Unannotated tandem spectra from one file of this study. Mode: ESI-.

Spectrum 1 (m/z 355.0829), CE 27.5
<MZ>355.083 319.077 312.097 311.093 204.049 181.066 163.040 161.045 133.065 122.032 121.029 119.049 71.013 59.013</MZ>
<rel>60 7 8 100 4 5 13 4 5 3 97 18 5 32</rel>

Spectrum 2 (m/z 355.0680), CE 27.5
<MZ>209.030 193.072 191.020 179.056 161.045 149.045 147.029 129.019 119.049 119.034 113.023 101.023 99.044 89.023 85.028 71.013 59.013 57.033</MZ>
<rel>45 6 28 4 4 18 9 9 4 4 5 18 7 18 100 18 24 13</rel>

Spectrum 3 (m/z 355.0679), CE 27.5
<MZ>209.030 191.020 163.039 150.055 147.029 129.019 119.050 108.045 89.023 85.028 71.013 59.013 57.033</MZ>
<rel>47 28 3 4 7 8 5 5 5 100 10 13 14</rel>

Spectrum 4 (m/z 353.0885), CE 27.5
<MZ>269.046 224.065 223.061 208.037 164.047 149.024 147.029 129.019 121.029 101.023 85.028 71.013 59.013</MZ>
<rel>8 4 52 6 30 42 9 100 7 23 35 3 9</rel>

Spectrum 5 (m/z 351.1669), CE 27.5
<MZ>59.013</MZ>
<rel>100</rel>

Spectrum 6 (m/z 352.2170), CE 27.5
<MZ>352.217 308.191 152.002 96.959 95.951 79.956 59.013</MZ>
<rel>100 3 3 85 6 8 5</rel>

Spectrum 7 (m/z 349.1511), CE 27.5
<MZ>59.013</MZ>
<rel>100</rel>

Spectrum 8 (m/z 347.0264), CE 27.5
<MZ>260.098 232.734 173.009 168.065 145.014 142.998 129.019 125.024 115.003 112.987 111.008 101.024 99.008 85.028 83.013 73.028 71.013 59.013</MZ>
<rel>8 9 74 9 11 100 39 17 9 75 23 12 29 20 11 9 65 38</rel>

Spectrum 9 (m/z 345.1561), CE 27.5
<MZ>345.156 161.045 132.045 121.102 119.034 113.023 101.023 99.008 95.013 89.023 87.008 85.028 83.013 73.028 72.992 71.013 59.013 55.018</MZ>
<rel>100 5 2 5 13 18 36 5 4 24 3 20 5 10 3 50 52 4</rel>

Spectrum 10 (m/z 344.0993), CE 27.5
<MZ>344.099 224.058 182.046 164.035 139.039 138.055 135.032 121.048 120.045 94.065 71.013 59.013</MZ>
<rel>17 6 100 44 8 9 4 3 66 31 4 7</rel>

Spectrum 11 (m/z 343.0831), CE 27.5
<MZ>343.084 256.106 255.103 253.087 227.071 226.064 223.098 180.043 140.071 136.052 122.037 121.029 115.003 109.029 108.021 93.034 71.013 59.013</MZ>
<rel>12 9 100 4 12 15 14 7 4 5 7 6 5 26 12 4 4 5</rel>

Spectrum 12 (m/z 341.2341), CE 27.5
<MZ>341.234 269.037 235.097 204.049 179.056 172.106 171.102 137.097 119.086 119.034 113.024 101.023 99.044 97.028 89.023 84.021 71.013 59.013</MZ>
<rel>100 11 3 11 5 3 60 2 3 4 4 5 5 8 11 23 10 15</rel>

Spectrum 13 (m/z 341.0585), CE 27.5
<MZ>341.058 270.042 269.037 229.044 226.032 225.150 205.052 204.049 203.041 202.033 193.123 179.056 171.068 163.009 101.024 89.023 71.013 59.013</MZ>
<rel>100 3 41 4 3 3 2 41 7 3 2 2 2 5 1 4 3 5</rel>

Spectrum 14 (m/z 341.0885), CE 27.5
<MZ>341.086 180.038 179.035 138.055 136.048 135.044 134.037 59.013</MZ>
<rel>7 5 100 4 4 97 3 5</rel>

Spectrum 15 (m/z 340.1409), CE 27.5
<MZ>179.056 161.045 143.035 119.034 113.024 101.023 89.023 71.013 61.987 59.013</MZ>
<rel>17 5 3 10 8 11 26 19 100 29</rel>

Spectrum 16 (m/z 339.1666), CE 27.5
<MZ>295.082 279.145 237.041 235.062 217.051 189.056 177.019 175.040 161.060 161.045 161.024 149.060 147.044 135.044 109.029 101.024 71.013 59.013</MZ>
<rel>6 18 5 7 6 7 17 9 5 5 8 10 10 5 8 7 8 100</rel>

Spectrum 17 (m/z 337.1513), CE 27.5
<MZ>59.013</MZ>
<rel>100</rel>

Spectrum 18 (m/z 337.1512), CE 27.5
<MZ>59.013</MZ>
<rel>100</rel>

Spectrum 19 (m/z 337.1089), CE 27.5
<MZ>337.110 322.122 307.098 294.122 293.119 281.082 265.124 249.129 223.076 213.056 169.065 95.049 93.034 59.013</MZ>
<rel>5 7 7 6 52 15 9 5 9 4 7 11 100 5</rel>

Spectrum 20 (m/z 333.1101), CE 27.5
<MZ>333.110 290.124 289.120 259.109 241.099 232.098 229.098 213.067 204.103 201.103 188.108 176.107 138.055 132.044 122.060 108.044 96.959 59.013</MZ>
<rel>70 8 100 7 11 18 11 5 9 12 9 5 5 7 7 5 5 5</rel>

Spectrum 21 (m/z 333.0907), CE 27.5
<MZ>150.063 149.060 59.013</MZ>
<rel>5 100 5</rel>

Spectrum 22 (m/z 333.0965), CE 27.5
<MZ>333.097 297.120 241.012 184.062 171.006 161.045 152.995 125.024 119.034 113.024 101.024 96.969 89.023 87.008 85.029 78.958 71.013 59.013</MZ>
<rel>88 58 41 5 11 4 83 4 7 6 9 23 13 4 7 100 14 20</rel>

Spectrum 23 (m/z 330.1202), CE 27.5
<MZ>330.120 312.109 222.078 204.067 176.071 175.063 169.050 152.071 150.055 136.076 122.060 113.024 101.023 89.024 87.008 71.060 71.013 59.013</MZ>
<rel>40 58 5 4 9 4 4 7 100 21 35 7 6 4 16 7 11 16</rel>

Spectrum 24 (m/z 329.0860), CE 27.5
<MZ>181.032 180.025 179.017 165.001 151.022 149.060 147.045 139.993 119.050 59.013</MZ>
<rel>56 100 35 10 22 10 10 11 4 5</rel>

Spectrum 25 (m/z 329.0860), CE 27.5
<MZ>293.176 236.106 221.155 220.147 181.033 180.025 179.017 166.005 165.001 163.993 151.022 149.060 147.045 145.029 139.993 96.959 71.013 59.013</MZ>
<rel>34 41 46 20 64 63 45 4 100 5 9 14 4 7 7 5 8 35</rel>

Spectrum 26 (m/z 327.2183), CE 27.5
<MZ>327.219 313.069 312.101 312.065 297.041 282.018 271.063 269.047 267.110 256.038 254.022 251.165 226.028 191.071 185.118 87.044 71.013 59.013</MZ>
<rel>100 4 4 17 24 16 9 8 5 7 12 4 7 4 5 10 4 16</rel>

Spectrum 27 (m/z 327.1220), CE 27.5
<MZ>299.091 285.098 272.091 267.108 257.103 246.122 245.119 241.072 218.126 217.123 188.084 181.032 176.047 162.068 121.029 59.013</MZ>
<rel>9 6 3 4 7 7 100 3 6 89 7 4 4 41 3 10</rel>

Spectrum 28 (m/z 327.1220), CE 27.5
<MZ>246.122 245.119 217.082 216.079 201.055 197.118 189.092 187.076 175.039 173.060 159.045 147.045</MZ>
<rel>7 100 3 49 5 10 6 7 4 29 17 12</rel>

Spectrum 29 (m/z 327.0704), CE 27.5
<MZ>327.070 312.047 294.089 293.082 286.031 285.023 265.088 251.072 224.048 180.024 179.017 177.001 165.001 149.060 147.044 145.029 139.993 59.013</MZ>
<rel>31 7 8 45 15 5 11 9 5 6 7 8 100 12 5 6 5 10</rel>

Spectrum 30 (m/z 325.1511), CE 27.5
<MZ>265.130 163.040 161.045 119.049 101.024 71.013 59.013</MZ>
<rel>9 4 4 4 6 4 100</rel>

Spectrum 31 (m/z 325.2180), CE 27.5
<MZ>325.219 183.012 164.115 163.112 150.100 149.097 59.013</MZ>
<rel>93 11 6 100 5 94 8</rel>

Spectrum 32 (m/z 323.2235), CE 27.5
<MZ>323.223 306.216 305.213 261.223 71.013 59.013</MZ>
<rel>23 11 100 5 5 67</rel>

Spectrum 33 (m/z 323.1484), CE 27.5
<MZ>323.153 247.132 241.145 209.119 197.155 166.131 165.128 163.113 113.021 111.081 99.005 97.065 83.049 71.013 59.013</MZ>
<rel>14 6 30 5 56 7 100 4 9 11 11 11 4 5 76</rel>

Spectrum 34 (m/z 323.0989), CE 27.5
<MZ>221.066 161.045 147.029 134.037 131.034 129.019 125.024 119.034 113.024 101.023 97.029 95.013 89.023 87.008 85.028 73.028 71.013 59.013</MZ>
<rel>9 8 43 6 6 29 24 26 26 48 7 6 60 7 24 8 80 100</rel>

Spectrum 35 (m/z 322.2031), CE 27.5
<MZ>322.203 130.087 128.107 59.013</MZ>
<rel>36 100 8 7</rel>

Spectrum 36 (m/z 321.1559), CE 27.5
<MZ>89.023 71.013 59.013</MZ>
<rel>4 3 100</rel>

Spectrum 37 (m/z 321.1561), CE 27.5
<MZ>89.023 59.013</MZ>
<rel>5 100</rel>

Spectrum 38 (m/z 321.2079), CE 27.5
<MZ>321.208 59.013</MZ>
<rel>58 100</rel>

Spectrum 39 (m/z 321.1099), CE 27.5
<MZ>321.110 259.109 247.109 215.120 203.119 181.038 146.045 136.040 128.035 124.040 122.060 110.060 97.016 96.045 92.049 84.044 71.013 59.013</MZ>
<rel>100 49 38 7 24 9 11 48 6 10 58 39 8 7 26 14 6 15</rel>

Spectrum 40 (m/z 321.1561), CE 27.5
<MZ>89.023 59.013</MZ>
<rel>3 100</rel>

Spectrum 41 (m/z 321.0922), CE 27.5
<MZ>321.092 250.074 249.071 233.048 232.044 207.068 206.064 204.049 190.033 179.036 178.033 172.076 164.030 151.022 88.039 71.013 59.013</MZ>
<rel>89 6 100 5 76 3 49 24 9 4 93 5 8 7 66 4 10</rel>

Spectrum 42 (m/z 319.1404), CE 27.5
<MZ>319.140 161.045 157.086 139.076 119.034 113.096 113.023 111.081 101.023 99.008 95.013 89.023 85.028 83.013 73.028 71.013 59.013 57.033</MZ>
<rel>100 8 61 4 4 7 21 15 37 6 5 14 22 8 16 58 36 4</rel>

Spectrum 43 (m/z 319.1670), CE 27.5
<MZ>319.167 277.156 275.177 233.166 187.040 171.113 164.071 159.045 154.087 153.103 147.045 129.103 118.066 112.076 91.054 72.008 59.013 58.029</MZ>
<rel>100 2 5 32 4 44 53 2 8 3 22 65 2 3 6 5 4 8</rel>

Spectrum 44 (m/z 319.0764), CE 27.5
<MZ>319.076 275.086 248.058 247.055 230.028 205.052 204.049 203.040 202.033 180.048 171.069 170.060 163.009</MZ>
<rel>51 4 4 46 6 7 100 5 10 6 8 5 16</rel>

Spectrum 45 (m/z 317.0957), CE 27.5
<MZ>147.045 134.068 133.065 61.987 59.013</MZ>
<rel>44 6 100 5 30</rel>

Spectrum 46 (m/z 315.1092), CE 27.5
<MZ>154.059 153.055 123.044</MZ>
<rel>4 100 77</rel>

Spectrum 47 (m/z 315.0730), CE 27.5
<MZ>315.073 153.054 153.019 152.011 123.044 109.029 108.021</MZ>
<rel>79 3 60 60 4 46 100</rel>

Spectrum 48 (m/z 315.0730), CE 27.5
<MZ>315.073 153.019 152.011 109.029 108.021</MZ>
<rel>100 43 64 44 93</rel>

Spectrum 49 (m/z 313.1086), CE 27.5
<MZ>298.048 283.098 283.027 253.093 165.055 150.064 149.060 148.053 147.045 145.029 136.048 135.045 129.034 117.034 101.023 89.023 59.013</MZ>
<rel>5 6 5 5 42 4 100 9 23 14 3 83 4 3 3 4 9</rel>

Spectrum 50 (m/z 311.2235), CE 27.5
<MZ>311.223 293.213 275.202 251.114 241.145 213.150 201.113 183.139 171.102 133.029 127.112 127.076 125.096 101.024 89.023 71.013 59.013 58.005</MZ>
<rel>100 6 3 4 4 4 41 13 6 2 5 4 3 3 3 4 20 5</rel>

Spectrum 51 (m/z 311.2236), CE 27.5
<MZ>311.223 293.213 275.202 251.114 201.113 185.118 183.102 171.102 161.045 155.107 149.060 139.112 127.112 101.023 89.023 73.028 71.013 59.013</MZ>
<rel>100 23 5 11 8 10 4 49 4 3 8 13 4 7 6 3 8 55</rel>

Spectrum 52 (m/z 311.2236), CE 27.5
<MZ>311.223 293.213 279.103 275.202 251.115 241.145 213.150 201.113 183.139 171.102 149.060 127.112 127.076 125.096 89.023 71.013 59.013 58.005</MZ>
<rel>100 6 2 3 3 3 4 40 11 6 4 6 4 3 3 3 20 5</rel>

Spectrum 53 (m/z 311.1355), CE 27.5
<MZ>251.114 161.045 113.024 101.024 89.023 85.029 73.028 71.013 59.013</MZ>
<rel>25 9 3 12 6 4 3 13 100</rel>

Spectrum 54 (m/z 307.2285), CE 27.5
<MZ>307.229 161.045 71.013 59.013</MZ>
<rel>100 1 1 2</rel>

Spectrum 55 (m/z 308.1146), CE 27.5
<MZ>61.987</MZ>
<rel>100</rel>

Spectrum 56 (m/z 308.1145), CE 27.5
<MZ>291.198 61.987 59.013</MZ>
<rel>4 100 13</rel>

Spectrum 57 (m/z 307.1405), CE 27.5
<MZ>307.139 265.129 161.045 132.030 113.024 101.023 89.023 85.028 71.013 59.013</MZ>
<rel>6 5 4 5 4 7 4 8 10 100</rel>

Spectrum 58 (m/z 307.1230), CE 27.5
<MZ>307.127 292.093 291.092 224.029 223.028 159.084 93.000 74.990 59.013</MZ>
<rel>3 11 100 4 48 7 4 4 5</rel>

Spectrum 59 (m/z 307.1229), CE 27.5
<MZ>307.124 292.093 291.092 224.029 223.028 159.084 74.990</MZ>
<rel>4 10 100 4 49 8 5</rel>

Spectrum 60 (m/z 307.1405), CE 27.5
<MZ>307.141 145.086 129.091 127.076 119.034 113.024 101.023 99.081 89.023 85.028 72.992 71.013 59.013</MZ>
<rel>100 61 3 4 8 8 16 21 21 5 2 23 63</rel>

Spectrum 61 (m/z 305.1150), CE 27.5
<MZ>305.115 261.125 233.094 139.059 138.055 122.037 96.045 82.029 59.013</MZ>
<rel>19 11 5 3 100 4 4 4 4</rel>

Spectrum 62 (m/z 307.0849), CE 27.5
<MZ>307.085 247.063 175.042 157.031 149.045 129.036 115.020 113.041 101.024 89.023 87.044 85.028 73.028 71.013 61.009 59.013 57.033</MZ>
<rel>100 1 23 30 3 1 13 2 2 3 2 1 1 1 13 1 1</rel>

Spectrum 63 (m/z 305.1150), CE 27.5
<MZ>305.115 261.125 233.093 139.059 138.055 122.036 96.044 82.029</MZ>
<rel>18 12 5 4 100 5 5 4</rel>

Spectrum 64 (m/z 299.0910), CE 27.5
<MZ>146.032 145.029 137.024 121.029 119.049 117.034 93.034 59.013</MZ>
<rel>4 100 23 4 4 21 16 7</rel>

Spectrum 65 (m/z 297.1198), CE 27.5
<MZ>297.120 237.098 179.056 161.045 149.045 143.034 135.066 131.034 119.034 113.024 101.023 89.023 87.008 85.028 83.013 73.028 71.013 59.013</MZ>
<rel>100 7 36 28 4 10 29 5 33 22 32 63 3 13 3 6 46 84</rel>

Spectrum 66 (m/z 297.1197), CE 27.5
<MZ>297.119 237.099 179.056 161.045 143.034 135.066 119.034 113.024 101.023 95.013 89.023 87.008 85.028 83.013 73.028 72.992 71.013 59.013</MZ>
<rel>74 4 22 19 5 30 30 27 42 5 72 4 20 4 8 6 62 100</rel>

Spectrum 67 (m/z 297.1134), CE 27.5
<MZ>297.115 150.064 149.060 148.052 147.045 59.013</MZ>
<rel>4 4 100 12 6 6</rel>

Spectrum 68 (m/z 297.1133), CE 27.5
<MZ>297.114 150.064 149.060 148.052 147.045 59.013</MZ>
<rel>4 3 100 11 7 6</rel>

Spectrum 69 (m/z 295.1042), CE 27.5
<MZ>295.104 235.082 161.045 143.034 119.034 113.024 101.024 89.023 87.008 85.029 83.013 73.028 72.992 71.013 59.013</MZ>
<rel>79 4 10 3 23 20 42 65 4 12 3 4 6 48 100</rel>

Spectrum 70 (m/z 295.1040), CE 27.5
<MZ>295.104 161.045 133.050 119.034 115.039 113.024 101.023 95.013 89.023 85.029 72.992 71.013 69.995 69.991 59.013 58.005</MZ>
<rel>100 4 4 18 5 14 23 3 39 9 2 37 2 3 77 3</rel>

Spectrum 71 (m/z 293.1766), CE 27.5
<MZ>293.177 237.109 236.106 222.158 221.155 220.147 205.123 192.115 177.092 71.013</MZ>
<rel>13 5 73 7 100 49 6 6 5 9</rel>

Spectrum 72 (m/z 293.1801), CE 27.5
<MZ>293.180 96.959 89.023 71.013 59.013</MZ>
<rel>74 100 4 6 6</rel>

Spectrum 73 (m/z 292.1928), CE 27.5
<MZ>236.105 221.155 220.147 200.129 157.142 156.139 71.013 59.013</MZ>
<rel>5 7 3 6 5 100 4 9</rel>

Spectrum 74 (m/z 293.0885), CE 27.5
<MZ>149.045 131.034 125.024 113.024 111.008 101.023 97.029 89.023 87.008 85.028 83.013 81.033 73.028 72.992 71.013 69.033 59.013 58.005</MZ>
<rel>8 10 17 9 3 14 7 89 3 12 5 4 7 5 100 6 91 6</rel>

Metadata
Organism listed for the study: Lespedeza thunbergii subsp. Formosa
Instrument: Q Exactive
Title: Reference metabolome of Lespedeza thunbergii subsp. Formosa, several tissues, redundant spectra removed
